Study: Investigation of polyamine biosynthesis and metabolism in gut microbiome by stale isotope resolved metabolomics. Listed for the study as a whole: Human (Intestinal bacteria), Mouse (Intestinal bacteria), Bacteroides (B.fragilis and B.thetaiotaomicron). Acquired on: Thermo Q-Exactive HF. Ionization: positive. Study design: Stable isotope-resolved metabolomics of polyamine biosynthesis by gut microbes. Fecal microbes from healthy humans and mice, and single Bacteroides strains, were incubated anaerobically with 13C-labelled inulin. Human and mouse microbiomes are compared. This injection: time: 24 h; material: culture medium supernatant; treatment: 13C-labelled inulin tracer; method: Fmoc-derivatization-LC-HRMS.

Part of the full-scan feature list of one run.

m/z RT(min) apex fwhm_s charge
282.1597 7.53 1.7e6 6 1
229.1987 7.53 1.6e6 11 -
275.2578 7.53 5.2e5 365 -
149.0447 7.54 5.9e5 2 -
285.1697 7.54 7.6e5 7 -
104.0497 7.55 2.4e6 2 -
116.0527 7.55 1.8e6 4 -
135.1167 7.55 1.3e6 36 -
382.2118 7.56 1.2e6 4 -
181.1219 7.56 4.9e5 9 -
80.0500 7.57 1.5e6 20 -
159.0762 7.57 1.3e6 6 -
279.0929 7.57 6.8e5 5 -
303.3082 7.57 5.9e5 4 -
78.0191 7.58 2.4e6 1 -
359.1359 7.58 3.1e6 4 1
134.0446 7.58 1.7e6 1 -
115.0867 7.58 9.3e5 6 -
302.3049 7.59 2.6e6 5 -
316.3204 7.59 1.2e6 11 1
113.0963 7.59 6.1e5 91 -
177.0908 7.59 5.7e5 4 -
733.1993 7.59 1.7e6 4 1
143.1429 7.59 8.5e5 39 -
101.0235 7.60 1.6e6 2 -
88.1125 7.60 1.3e6 26 -
139.1116 7.60 1.8e6 64 -
102.0916 7.60 7.6e5 5 -
179.1487 7.61 1.5e6 2 -
179.0190 7.61 1.2e6 2 -
103.0756 7.62 4.9e5 3 -
91.9872 7.63 1.1e6 2 -
179.0631 7.63 8.6e5 7 -
388.1578 7.63 6.3e5 2 -
182.0953 7.63 7.1e5 2 -
180.1009 7.63 6.2e5 3 -
100.0841 7.64 7.7e5 2 -
161.0959 7.64 4.9e5 1 -
447.3461 7.65 1.2e6 7 -
167.0853 7.65 9.4e5 5 -
552.6385 7.65 8.9e5 4 -
195.0801 7.66 2.6e6 8 -
387.1543 7.66 2.1e6 12 -
729.2467 7.66 1.4e6 6 -
213.1099 7.66 1.3e6 4 -
160.0238 7.66 1.2e6 8 -
611.2010 7.66 1.0e6 3 1
121.0649 7.66 6.0e5 2 -
79.0548 7.67 1.9e6 19 -
87.0809 7.67 7.8e5 14 -
152.0614 7.67 6.8e5 4 -
89.0601 7.67 3.0e6 18 -
195.0997 7.67 1.0e6 4 -
553.1403 7.67 8.6e5 3 -
403.1761 7.67 8.1e5 2 -
79.0224 7.67 6.4e5 4 -
196.0835 7.67 5.2e5 5 -
165.0696 7.68 2.7e6 4 -
294.1121 7.68 2.0e6 7 1
180.0386 7.68 1.4e6 6 -
85.0653 7.68 1.2e6 30 -
152.0577 7.68 5.5e5 6 -
177.0699 7.68 1.7e6 7 -
356.1417 7.68 7.6e5 1 -
79.0235 7.68 6.2e5 5 -
356.1355 7.69 2.4e6 8 -
180.1014 7.69 2.2e6 7 -
180.0968 7.69 1.5e6 8 -
89.0272 7.69 6.7e5 8 -
355.9316 7.69 6.3e5 3 -
165.0696 7.70 2.5e6 3 1
373.1634 7.70 1.4e6 8 -
91.9872 7.70 6.2e5 2 -
151.0496 7.70 5.3e5 3 -
356.1484 7.70 5.3e5 5 -
373.1586 7.70 8.6e5 10 -
179.1501 7.71 2.6e6 4 1
728.2437 7.71 2.5e6 7 -
243.1489 7.71 1.2e6 2 -
176.0617 7.71 1.2e6 5 -
337.2003 7.71 6.5e5 7 -
180.0807 7.71 1.2e6 6 -
130.1538 7.72 1.0e6 3 -
179.1128 7.72 7.6e5 2 -
111.0806 7.72 7.6e5 14 -
111.1170 7.72 5.8e5 5 -
116.0527 7.72 2.1e6 18 -
87.0809 7.74 9.3e5 38 -
104.0497 7.74 2.9e6 3 -
81.0704 7.74 2.5e6 18 -
115.0755 7.74 5.6e5 2 -
667.2272 7.74 5.0e5 5 -
189.1120 7.75 1.0e6 6 -
149.0447 7.75 8.4e5 10 -
136.0214 7.75 1.9e6 33 -
450.2378 7.75 6.8e5 4 -
207.1224 7.76 2.1e6 7 -
179.0195 7.76 1.5e6 4 -
171.1014 7.76 1.4e6 7 -
153.0908 7.76 9.7e5 7 -
149.0959 7.76 5.6e5 5 -
355.2107 7.76 1.5e6 8 -
130.1542 7.76 1.4e6 5 -
253.0854 7.76 9.4e5 6 1
133.1010 7.76 8.7e5 10 -
98.0240 7.76 8.5e5 7 -
118.0863 7.76 8.4e5 47 -
209.0958 7.77 1.8e6 6 -
268.1327 7.77 1.6e6 6 1
300.0604 7.77 6.6e5 50 -
445.1596 7.78 6.2e5 7 -
97.0651 7.78 6.0e5 51 -
137.1323 7.79 9.6e5 34 -
130.1539 7.79 1.2e6 4 -
87.0445 7.79 7.6e5 23 -
395.0714 7.80 8.6e5 11 -
377.1928 7.80 5.3e5 4 -
225.1958 7.80 5.4e5 8 -
114.0915 7.81 2.8e6 12 -
357.1801 7.81 1.9e6 7 1
79.0548 7.81 1.7e6 4 -
131.1560 7.81 8.2e5 25 -
335.1078 7.82 8.5e5 5 -
88.0762 7.82 5.7e5 52 -
153.0908 7.82 5.3e5 8 -
81.0704 7.82 2.2e6 3 -
102.0916 7.82 8.1e5 42 -
102.1280 7.83 1.6e6 24 -
101.0964 7.84 1.6e6 12 -
214.0893 7.84 1.4e6 113 -
316.3206 7.84 1.0e6 6 1
95.0859 7.84 6.4e5 4 -
89.0602 7.84 2.7e6 3 -
355.1923 7.84 6.0e5 5 1
145.1221 7.84 5.4e5 50 -
89.0602 7.86 2.7e6 3 -
81.0704 7.86 2.1e6 3 -
76.0763 7.86 1.2e6 6 -
130.1994 7.87 5.0e5 2 -
300.2166 7.87 2.0e6 6 -
343.2012 7.87 1.2e6 4 1
254.1535 7.87 8.9e5 6 -
301.1536 7.87 5.8e5 5 -
120.0656 7.88 2.0e6 6 1
102.1280 7.89 1.6e6 3 -
80.0500 7.89 1.3e6 14 -
123.1169 7.89 6.0e5 48 -
130.1540 7.90 1.4e6 10 -
240.0542 7.90 1.1e6 5 1
172.1694 7.90 2.9e6 5 1
195.1378 7.90 2.2e6 6 1
115.1119 7.90 1.2e6 43 -
151.1480 7.90 6.3e5 6 -
277.1406 7.91 7.5e5 4 1
179.1479 7.93 7.2e5 5 1
130.1982 7.93 5.5e5 5 -
116.0528 7.93 1.9e6 20 -
89.0602 7.94 2.7e6 7 -
353.1954 7.94 5.4e5 6 -
108.0527 7.94 1.1e6 82 -
375.1774 7.94 6.5e5 5 -
104.0498 7.96 2.5e6 5 1
298.0813 7.96 5.4e5 46 -
302.2686 7.96 5.2e5 5 -
79.0548 7.97 1.9e6 19 -
259.0752 7.97 4.9e5 4 2
257.1281 7.98 2.0e6 7 1
129.1022 7.98 1.1e6 6 -
224.1277 7.98 6.9e5 47 -
240.1015 7.98 2.2e6 7 -
147.1401 7.99 1.0e6 6 -
414.2654 7.99 8.2e5 7 -
388.1093 7.99 6.6e5 5 -
145.1334 7.99 1.0e6 6 -
130.1540 8.00 1.3e6 7 -
149.0448 8.00 6.6e5 16 -
88.1125 8.01 1.3e6 3 -
365.1954 8.01 8.9e5 6 -
179.1501 8.02 1.2e6 3 1
355.0693 8.02 5.1e5 51 -
214.1222 8.02 1.6e6 6 1
179.0193 8.03 6.9e5 3 -
305.2470 8.03 2.7e6 6 1
405.1876 8.03 2.5e6 4 1
295.2871 8.03 1.4e6 7 1
400.2325 8.03 1.1e6 7 1
373.3029 8.03 9.1e5 8 -
363.2499 8.03 9.0e5 3 -
412.2589 8.03 7.0e5 8 1
133.1011 8.03 5.7e5 11 -
217.1068 8.04 1.7e6 5 -
102.1280 8.04 1.6e6 10 -
130.1540 8.04 1.4e6 2 -
320.0888 8.04 1.0e6 4 -
159.0650 8.04 7.2e5 52 -
130.1187 8.04 5.3e5 2 -
81.0704 8.05 2.0e6 3 1
149.0959 8.05 6.6e5 8 -
153.0908 8.05 6.1e5 9 -
383.2058 8.06 1.2e6 5 1
